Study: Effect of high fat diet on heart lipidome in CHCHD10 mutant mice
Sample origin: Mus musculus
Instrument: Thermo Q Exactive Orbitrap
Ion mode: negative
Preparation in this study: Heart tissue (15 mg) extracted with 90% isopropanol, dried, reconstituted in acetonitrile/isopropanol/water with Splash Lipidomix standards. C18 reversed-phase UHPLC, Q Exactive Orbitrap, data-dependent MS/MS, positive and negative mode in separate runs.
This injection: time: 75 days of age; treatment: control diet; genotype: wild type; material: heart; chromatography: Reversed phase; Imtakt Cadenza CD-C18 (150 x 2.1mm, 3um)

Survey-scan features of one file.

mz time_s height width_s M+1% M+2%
214.8804 12 6.0e4 18 - -
304.9147 78 1.1e5 97 - -
242.9439 79 4.9e4 92 - -
1266.9871 92 5.0e4 104 - -
687.0518 107 3.4e5 6 24 -
703.0173 107 1.5e5 6 26 -
709.0339 107 1.3e5 5 - -
332.0311 107 1.1e5 9 - -
696.0455 107 8.0e4 5 - -
718.9890 107 7.0e4 5 - -
712.0109 107 7.0e4 5 - -
233.1551 107 5.5e4 105 - -
628.0570 108 5.1e5 8 18 10
580.0473 108 2.5e5 6 17 -
325.1848 108 1.8e5 104 - -
670.0490 108 1.7e5 5 - -
642.0173 108 1.3e5 4 - -
690.0278 108 1.3e5 5 - -
639.0084 108 7.8e4 6 - -
676.0658 108 7.8e4 7 - -
720.9903 108 6.5e4 5 29 -
658.9871 108 6.1e4 5 49 -
806.1329 108 6.0e4 8 - -
710.0045 108 4.8e4 4 - -
708.0006 108 4.6e4 4 - -
613.1406 109 4.6e5 6 18 -
827.2690 109 2.4e5 6 43 -
574.0601 109 2.2e5 7 - -
989.3215 109 1.4e5 6 37 -
629.1354 109 1.2e5 5 - -
339.2004 109 1.1e5 39 - -
293.1764 109 8.8e4 104 21 -
1035.3268 109 8.2e4 5 - -
297.1535 109 7.7e4 102 - -
535.0377 109 5.3e4 6 - -
354.0614 109 5.2e4 5 - -
602.0912 109 5.0e4 5 - -
683.0799 109 4.6e4 6 - -
257.1147 109 4.5e4 16 - -
540.0539 110 5.8e5 7 18 -
600.1118 110 5.2e5 6 16 -
333.0594 110 5.0e5 5 - -
445.0533 110 4.5e5 6 - -
565.0483 110 3.7e5 6 - -
231.9317 110 3.5e5 4 - -
533.1056 110 3.1e5 7 25 -
239.0344 110 3.1e5 6 - -
662.1027 110 3.0e5 7 33 15
728.1535 110 3.0e5 5 19 -
311.1693 110 2.4e5 52 - -
536.1151 110 2.4e5 5 - -
542.0707 110 2.4e5 6 - -
716.0832 110 1.9e5 5 - -
555.0829 110 1.8e5 5 - -
560.0799 110 1.7e5 5 - -
618.0862 110 1.6e5 7 - -
280.0134 110 1.6e5 5 - -
303.0327 110 1.6e5 6 - -
686.1437 110 1.4e5 6 - -
556.0490 110 1.0e5 6 - -
230.1510 110 6.5e4 5 - -
588.0767 110 5.9e4 5 - -
298.0240 111 5.9e5 3 - -
665.2155 111 5.3e5 6 27 -
325.1076 111 5.2e5 5 - -
302.0553 111 4.8e5 5 - -
711.2211 111 4.5e5 6 41 -
731.0745 111 3.2e5 3 - -
308.0990 111 2.9e5 5 - -
433.0877 111 2.3e5 7 - -
431.0348 111 2.2e5 5 - -
324.0935 111 2.0e5 13 - -
336.0165 111 1.7e5 6 - -
322.0450 111 1.5e5 7 - -
243.0276 111 1.3e5 5 - -
289.0332 111 1.2e5 6 - -
360.0714 111 1.2e5 5 - -
253.0501 111 1.1e5 5 - -
298.0698 111 9.1e4 5 - -
290.1726 111 8.5e4 3 - -
297.0113 111 8.4e4 7 - -
611.1442 111 8.2e4 5 - -
503.1623 113 3.9e5 6 - -
229.0118 113 3.2e5 17 - -
617.1553 113 2.8e5 6 - -
254.0342 113 2.7e5 7 - -
225.0994 113 2.5e5 6 - -
382.0750 113 2.3e5 12 - -
397.0887 113 1.7e5 6 - -
274.1775 113 9.6e4 6 - -
307.0805 113 5.3e4 6 - -
231.0877 113 5.1e4 40 - -
369.0218 114 5.9e5 8 - -
498.0051 114 5.0e5 6 - -
482.0310 114 3.2e5 6 - -
535.9608 114 2.7e5 6 - -
519.9869 114 2.6e5 6 - -
451.9998 114 2.1e5 6 - -
633.1292 114 2.0e5 5 - -
436.0255 114 1.8e5 6 - -
